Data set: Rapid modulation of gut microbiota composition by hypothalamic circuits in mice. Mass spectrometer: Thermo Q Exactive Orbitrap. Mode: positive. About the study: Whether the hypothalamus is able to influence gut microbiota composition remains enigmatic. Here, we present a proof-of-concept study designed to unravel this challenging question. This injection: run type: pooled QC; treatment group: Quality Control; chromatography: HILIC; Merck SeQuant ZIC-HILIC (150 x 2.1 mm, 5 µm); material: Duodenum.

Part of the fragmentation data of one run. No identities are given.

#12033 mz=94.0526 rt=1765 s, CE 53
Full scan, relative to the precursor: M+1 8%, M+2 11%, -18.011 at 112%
52.0186 100

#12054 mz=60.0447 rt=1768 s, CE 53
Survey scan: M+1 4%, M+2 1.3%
50.1218 100
55.0356 98

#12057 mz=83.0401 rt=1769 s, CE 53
67.3821 99
68.1554 92
74.0922 97
74.0965 100

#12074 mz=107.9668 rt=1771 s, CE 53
62.9999 100
67.0227 19
72.0809 28
85.8702 17

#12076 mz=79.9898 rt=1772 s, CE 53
52.0187 100
54.6185 85
56.6060 90

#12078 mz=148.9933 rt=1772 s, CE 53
54.4322 76
57.6784 90
86.7186 95
115.3176 100
130.5725 100

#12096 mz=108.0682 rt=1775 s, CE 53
62.9999 100

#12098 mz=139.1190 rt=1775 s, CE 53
92.0031 81
92.1101 100
98.0600 27

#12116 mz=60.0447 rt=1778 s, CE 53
60.0448 10
60.0811 100

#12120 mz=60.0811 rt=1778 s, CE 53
60.0447 11
60.0811 100

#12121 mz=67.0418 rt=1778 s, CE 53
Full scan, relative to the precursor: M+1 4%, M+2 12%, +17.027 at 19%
53.8247 89
56.1893 100
58.8962 93
59.4086 82
61.7629 91

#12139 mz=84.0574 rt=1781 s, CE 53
53.0026 33
56.0498 100

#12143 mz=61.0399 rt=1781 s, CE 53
52.1328 10
61.0399 100

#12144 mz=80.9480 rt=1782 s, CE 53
53.9979 50
54.0342 100

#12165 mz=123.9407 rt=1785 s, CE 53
59.0677 42
67.9103 30
77.0913 100

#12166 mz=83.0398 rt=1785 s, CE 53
60.2699 71
60.5770 59
74.0964 100

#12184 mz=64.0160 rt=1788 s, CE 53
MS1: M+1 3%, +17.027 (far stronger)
50.0672 88
50.4360 92
51.8182 87
52.8172 88
52.9163 92
52.9220 99
53.2690 83
53.7854 95
54.0890 95
54.4106 88
56.0382 73
56.6686 85
56.8410 98
58.1734 70
58.4454 100
60.7304 96
62.4701 84

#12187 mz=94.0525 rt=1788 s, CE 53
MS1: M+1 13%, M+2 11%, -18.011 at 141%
51.7452 80
54.5239 100
72.9378 91
80.9691 99

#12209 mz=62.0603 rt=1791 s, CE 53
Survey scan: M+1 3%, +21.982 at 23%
62.0603 100

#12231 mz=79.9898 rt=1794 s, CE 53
50.3813 83
60.1938 100
66.8942 99

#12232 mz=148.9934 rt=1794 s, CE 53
63.0193 78
63.0583 89
63.9303 77
64.9277 100
67.0821 83
72.0138 95
89.0666 93

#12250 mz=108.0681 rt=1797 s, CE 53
63.0000 100
66.0346 30
92.0022 31

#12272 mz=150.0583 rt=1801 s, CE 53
56.0498 100
61.0108 94
93.0577 24
104.0529 70
128.0979 20
133.0316 40

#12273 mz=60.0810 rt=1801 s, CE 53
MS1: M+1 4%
60.0447 6
60.0811 100

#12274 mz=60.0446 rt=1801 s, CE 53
60.0447 7
60.0811 100

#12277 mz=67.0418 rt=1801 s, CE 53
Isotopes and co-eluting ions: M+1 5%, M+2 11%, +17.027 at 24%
51.0462 98
59.9641 100

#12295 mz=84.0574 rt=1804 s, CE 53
54.3518 30
55.4719 32
56.0498 100
60.2214 25

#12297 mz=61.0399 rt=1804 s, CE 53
55.5006 15
56.3113 16
56.3144 18
61.0400 100

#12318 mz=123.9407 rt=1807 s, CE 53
59.0682 27
77.0915 100

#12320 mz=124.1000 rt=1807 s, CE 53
59.0678 29
77.0913 100
82.9446 28

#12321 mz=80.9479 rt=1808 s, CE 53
53.9978 43
54.0342 100

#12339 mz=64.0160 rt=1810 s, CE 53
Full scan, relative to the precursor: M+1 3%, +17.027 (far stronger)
54.6162 46
64.0186 100

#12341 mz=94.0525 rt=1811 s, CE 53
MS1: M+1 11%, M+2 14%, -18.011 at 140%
52.0186 90
53.0263 81
94.0530 100

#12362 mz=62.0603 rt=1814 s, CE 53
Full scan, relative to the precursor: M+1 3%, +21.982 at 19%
50.9353 10
56.6099 10
62.0604 100

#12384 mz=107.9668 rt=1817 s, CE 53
61.8869 19
62.9999 100
72.0810 22

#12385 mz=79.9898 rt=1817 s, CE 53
50.9622 66
52.8140 69
53.0220 100
54.2808 94
56.9326 84
57.6166 96
58.5383 71
75.7518 80
76.4167 87
77.7347 82

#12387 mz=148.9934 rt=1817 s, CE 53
53.8371 72
60.3146 67
62.8436 72
66.8273 71
74.5309 85
91.4772 94
92.0050 90
127.5554 100

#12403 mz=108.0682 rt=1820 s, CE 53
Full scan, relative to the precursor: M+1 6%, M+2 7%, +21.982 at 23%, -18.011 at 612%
62.9998 100
74.8755 19
76.0928 20
92.0004 44
92.0058 45

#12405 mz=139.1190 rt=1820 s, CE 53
92.1103 100
93.0452 20
98.0604 22
121.0401 34

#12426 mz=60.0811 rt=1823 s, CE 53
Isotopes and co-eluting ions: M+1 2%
60.0447 6
60.0811 100
